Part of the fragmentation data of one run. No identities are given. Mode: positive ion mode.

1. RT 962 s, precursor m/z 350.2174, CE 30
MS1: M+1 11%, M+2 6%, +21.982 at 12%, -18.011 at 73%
66.753	825
69.406	896
141.398	771
162.188	999

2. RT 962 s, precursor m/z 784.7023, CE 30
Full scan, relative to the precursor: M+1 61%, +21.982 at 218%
88.112	901
184.073	762
250.253	210
297.071	145
337.874	172
643.565	999
644.569	270
652.775	183
716.614	159

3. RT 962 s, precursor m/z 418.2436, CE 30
74.096	430
88.112	999
99.045	384
102.128	504

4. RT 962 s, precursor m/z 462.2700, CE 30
67.368	382
68.263	340
88.112	999
97.065	342
102.128	482
131.244	399
155.348	359

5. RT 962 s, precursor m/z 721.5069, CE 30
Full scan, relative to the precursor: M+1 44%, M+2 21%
97.081	272
153.883	303
329.354	421
346.836	321
371.046	999

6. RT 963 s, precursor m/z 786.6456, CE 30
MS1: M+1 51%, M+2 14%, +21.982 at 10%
184.073	404
238.253	187
250.253	999
251.257	42
268.263	93
576.572	62
588.571	243
590.585	59
606.582	87

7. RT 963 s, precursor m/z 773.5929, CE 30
184.073	999

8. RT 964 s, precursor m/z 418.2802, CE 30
50.883	511
67.277	466
88.112	999
107.541	500
154.048	452
358.102	617

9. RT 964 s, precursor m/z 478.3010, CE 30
85.983	71
88.112	999
126.074	67
133.936	57
238.989	66

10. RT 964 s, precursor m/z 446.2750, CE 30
62.126	173
66.241	220
88.112	999
96.139	218
102.128	184
116.949	180

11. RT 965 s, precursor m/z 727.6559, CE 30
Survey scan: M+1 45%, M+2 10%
113.103	775
147.121	842
155.390	790
186.346	887
200.370	742
337.273	999
384.576	782

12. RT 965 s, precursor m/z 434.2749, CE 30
59.060	999
97.101	766
232.785	574
306.866	609
412.970	560

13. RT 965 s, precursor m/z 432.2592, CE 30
59.060	400
88.112	999
159.066	374
196.916	313
278.879	281
322.304	264
336.090	388

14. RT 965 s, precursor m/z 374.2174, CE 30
88.112	999
169.086	425
312.305	382
314.940	378

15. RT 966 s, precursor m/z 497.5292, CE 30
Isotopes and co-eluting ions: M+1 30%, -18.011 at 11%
59.060	678
83.085	551
97.101	999
312.762	464

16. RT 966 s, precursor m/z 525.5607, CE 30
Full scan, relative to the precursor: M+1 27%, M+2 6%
89.060	897
95.870	370
97.101	640
119.988	301
133.086	999
306.106	332

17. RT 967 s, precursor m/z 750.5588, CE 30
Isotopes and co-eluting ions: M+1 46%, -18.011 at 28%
80.969	66
88.112	999
222.248	70
316.819	67

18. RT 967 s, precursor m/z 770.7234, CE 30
102.127	71
238.253	178
239.256	154
250.253	999
251.256	846
252.260	261
268.264	73
589.575	92
590.579	306
592.594	103

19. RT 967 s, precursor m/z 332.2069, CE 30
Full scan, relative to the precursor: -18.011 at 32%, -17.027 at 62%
62.085	594
88.112	818
150.822	635
169.086	999

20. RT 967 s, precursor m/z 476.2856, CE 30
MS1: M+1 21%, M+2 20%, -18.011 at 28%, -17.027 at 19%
102.127	910
113.060	999
189.945	866
238.861	802

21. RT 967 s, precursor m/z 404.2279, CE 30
88.112	999
184.015	825
257.716	697
370.755	698

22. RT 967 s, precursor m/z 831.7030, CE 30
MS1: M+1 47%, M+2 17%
184.073	358
238.255	147
250.253	999
268.264	89
356.354	57
576.574	82
588.572	435
589.578	63
590.589	61
606.583	184

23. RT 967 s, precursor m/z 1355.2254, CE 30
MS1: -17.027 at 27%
173.082	999
195.382	271
942.192	312
1062.596	310

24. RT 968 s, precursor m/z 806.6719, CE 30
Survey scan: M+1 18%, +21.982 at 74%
184.073	999
185.077	307
186.078	212

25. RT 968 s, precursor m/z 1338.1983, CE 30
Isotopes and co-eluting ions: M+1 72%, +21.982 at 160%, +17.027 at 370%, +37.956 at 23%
173.082	933
252.010	893
284.808	897
363.992	875
602.780	810
726.066	999
1112.355	988

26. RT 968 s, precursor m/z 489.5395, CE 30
57.005	396
57.070	416
59.060	999
88.112	641
97.101	792
110.993	385
111.116	414
348.380	356

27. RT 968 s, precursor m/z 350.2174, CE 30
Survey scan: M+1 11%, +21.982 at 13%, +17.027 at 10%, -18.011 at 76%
58.163	722
60.321	815
62.747	772
63.253	789
118.082	924
119.089	845
202.612	873
301.748	999

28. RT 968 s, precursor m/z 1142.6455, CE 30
119.085	999
120.089	119
128.088	107
181.795	100
453.013	97
571.603	104
613.306	117
614.304	183

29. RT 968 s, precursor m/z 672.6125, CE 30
72.078	419
89.059	692
113.060	588
133.086	999
175.083	333
320.948	338

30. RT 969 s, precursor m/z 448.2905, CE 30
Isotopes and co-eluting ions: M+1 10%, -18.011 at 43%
59.060	402
61.910	282
88.112	999
102.127	333
173.161	303
285.711	334

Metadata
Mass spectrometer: Thermo Orbitrap ID-X Tribrid
Run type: pooled QC
Method: positive mode lipidomics, C18
Sample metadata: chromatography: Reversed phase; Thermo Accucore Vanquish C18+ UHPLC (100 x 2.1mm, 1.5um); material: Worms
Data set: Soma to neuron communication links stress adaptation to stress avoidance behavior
